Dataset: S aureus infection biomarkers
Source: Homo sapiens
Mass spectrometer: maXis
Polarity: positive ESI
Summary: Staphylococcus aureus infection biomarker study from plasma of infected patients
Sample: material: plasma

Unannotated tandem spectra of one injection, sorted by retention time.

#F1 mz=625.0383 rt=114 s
strong (>30%): 622.0283 623.0320
medium (5-30%): 477.9885 540.0064
weak (<5%): 287.9472 289.9430 331.9528 333.9492 351.9602 393.9712 413.9767 415.9712 455.9855 457.9841 475.9950 478.9846 541.0095 558.0167 559.0184

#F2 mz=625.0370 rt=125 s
strong (>30%): 622.0289 623.0316
medium (5-30%): 477.9884 540.0059 558.0163
weak (<5%): 247.9328 269.9375 287.9465 289.9435 290.9275 331.9532 351.9599 373.9659 393.9727 395.9667 413.9770 415.9736 416.9790 455.9843 457.9844 475.9933 478.9923 541.0067 559.0205

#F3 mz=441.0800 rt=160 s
strong (>30%): 178.0325
medium (5-30%): 150.0354 179.0368 180.0274 410.0381
weak (<5%): 109.1016 163.0418 177.9388 207.0585 236.0953 237.0962 244.1658 269.1396 274.9767 301.1208 337.1928

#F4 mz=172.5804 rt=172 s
strong (>30%): 167.0735
medium (5-30%): 126.0950 166.0651 168.0725
weak (<5%): 100.0724 118.0656

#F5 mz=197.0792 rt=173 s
strong (>30%): 167.0725
medium (5-30%): 168.0740 180.0816 181.0834
weak (<5%): 91.0472 100.9807 121.0271 137.0603 169.0712 179.0311

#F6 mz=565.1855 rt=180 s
strong (>30%): 178.0322
medium (5-30%): 150.0374 179.0360 223.0887 389.1534 565.1828
weak (<5%): 180.0319 344.0993 390.1534 520.1210

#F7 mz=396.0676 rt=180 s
strong (>30%): 182.0636
medium (5-30%): 120.0799 135.0578 136.0746 150.0906 151.1004 168.1017 183.0678 184.0556 283.1327 316.1141
weak (<5%): 122.0966 148.0751 151.0759 162.9953 166.0338 169.1072 171.0887 204.9752 209.0796 217.0742 223.0706 259.0906 282.1287 289.1815 317.1071 363.0942 396.0669

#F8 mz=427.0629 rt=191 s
strong (>30%): 178.0325
medium (5-30%): 150.0372 179.0340 180.0329 195.0601 222.0769
weak (<5%): 83.0625 109.0124 118.0676 126.0154 135.0792 136.0232 150.0105 152.0373 152.0531 162.0836 194.0815 197.0516 209.1364 221.0736 229.0807 273.1188 279.0982 295.1283 328.1060 347.1210

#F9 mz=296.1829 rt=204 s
strong (>30%): 171.0808
medium (5-30%): 128.0617 143.0859 153.0701 172.0848 181.0762
weak (<5%): 103.0551 115.0542 129.0674 152.0628 157.0621 169.0648 251.0352

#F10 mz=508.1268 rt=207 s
strong (>30%): 178.0320 180.0475 196.0428
medium (5-30%): 150.0370 152.0525 170.0634 179.0353 197.0457 296.0745 314.0836 332.0963
weak (<5%): 107.0492 109.0109 124.0226 135.0423 141.0174 151.0397 168.0457 181.0507 182.0448 192.0488 194.0270 198.0402 220.0427 268.0814 286.0902 315.0877 331.2094

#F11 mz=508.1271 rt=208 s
strong (>30%): 178.0324 180.0476 196.0430
medium (5-30%): 135.0424 150.0372 170.0633 179.0360 181.0508 197.0444 314.0818 331.2100 332.0905
weak (<5%): 107.0497 109.0110 119.0743 124.0221 141.0173 152.0365 152.0524 179.0718 182.0387 192.0436 198.0434 220.0494 286.0890 296.0744 297.0760 333.0951

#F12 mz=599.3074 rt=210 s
strong (>30%): 599.3068
medium (5-30%): 129.1025
weak (<5%): 101.0667 102.0359 155.0832 159.0796 169.0535 195.0865 291.0312 301.1163 310.1742 356.1842 425.1141 581.2947 597.3372
